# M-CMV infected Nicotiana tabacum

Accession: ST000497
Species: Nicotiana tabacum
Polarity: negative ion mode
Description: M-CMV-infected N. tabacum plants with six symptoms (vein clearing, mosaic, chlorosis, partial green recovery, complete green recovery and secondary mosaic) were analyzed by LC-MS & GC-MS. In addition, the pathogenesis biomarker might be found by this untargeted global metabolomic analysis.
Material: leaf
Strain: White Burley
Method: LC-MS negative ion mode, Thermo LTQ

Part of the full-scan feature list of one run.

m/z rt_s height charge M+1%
429.3 233 1.0e3 - -
632.5 233 9.6e2 - -
833.3 233 9.3e2 - -
487.3 233 7.9e2 - -
446.5 233 7.3e2 - -
580.7 233 7.2e2 - -
236.9 233 1.7e3 - -
473.5 233 1.1e3 - -
288.1 233 7.9e2 - -
542.9 234 4.8e3 1 24
564.9 234 2.4e3 1 30
519.2 234 2.3e3 - -
541.3 234 1.7e3 - -
483.3 234 1.6e3 - -
647.2 234 1.3e3 1 50
537.6 234 1.2e3 - -
510.8 234 1.0e3 - -
356.5 234 9.4e2 - -
355.2 234 9.0e2 - -
521.2 234 8.8e2 - -
539.5 234 7.5e2 - -
449.2 234 5.7e3 - -
542.3 234 4.4e3 - -
587.0 234 3.4e3 1 42
485.3 234 1.9e3 - -
518.9 234 1.5e3 - -
468.4 234 1.5e3 - -
312.3 234 1.0e3 - -
609.4 234 7.5e2 - -
543.6 235 1.3e3 - -
509.4 235 8.1e2 - -
396.3 235 7.3e2 - -
315.2 235 2.1e3 - -
236.6 235 1.6e3 - -
220.3 235 1.4e3 - -
600.5 235 1.3e3 - -
732.9 235 1.2e3 - -
231.0 235 1.2e3 - -
456.9 235 1.0e3 - -
381.1 235 9.0e2 - -
350.9 235 8.7e2 - -
474.5 235 7.2e2 - -
769.4 236 1.0e3 - -
456.6 236 7.7e2 - -
436.5 236 7.3e2 - -
445.3 236 2.1e3 - -
245.1 236 1.4e3 - -
277.2 236 1.3e3 - -
377.2 236 1.0e3 - -
278.1 236 7.2e2 - -
254.5 237 3.3e3 - -
470.4 237 2.2e3 - -
280.5 237 1.3e3 - -
353.2 237 1.3e3 - -
502.2 237 1.3e3 - -
501.2 237 1.0e3 - -
340.2 237 8.5e2 - -
338.9 237 8.2e2 - -
307.2 237 7.2e2 - -
469.2 237 1.6e3 - -
629.2 237 1.2e3 1 44
490.9 237 1.1e3 - -
659.4 237 1.1e3 - -
217.0 237 1.0e3 - -
413.3 238 5.4e3 1 28
542.7 238 3.1e3 - -
201.1 238 2.5e3 - -
132.1 238 2.3e3 - -
415.4 238 1.9e3 - -
803.5 238 1.7e3 - -
249.2 238 1.5e3 - -
364.9 238 1.1e3 - -
419.2 238 1.0e3 1 35
687.3 238 8.3e2 - -
517.4 238 1.5e3 - -
515.1 238 1.4e3 - -
835.4 238 1.3e3 - -
411.1 238 9.8e2 - -
834.2 238 9.0e2 - -
626.5 238 8.2e2 - -
538.6 238 7.8e2 - -
375.2 239 1.5e3 - -
300.4 239 1.4e3 - -
641.5 239 8.4e2 - -
428.6 239 7.8e2 - -
579.4 239 7.5e2 - -
837.4 239 4.5e3 1 47
601.4 239 2.8e3 1 40
350.4 239 8.8e2 - -
286.4 239 8.6e2 - -
226.1 239 7.5e2 - -
994.3 239 7.2e2 - -
389.2 240 1.6e3 - -
536.4 240 1.5e3 - -
345.2 240 1.3e3 - -
160.2 240 1.3e3 - -
391.3 240 1.2e3 - -
342.3 240 1.1e3 - -
635.6 240 1.0e3 - -
786.4 240 9.1e2 1 64
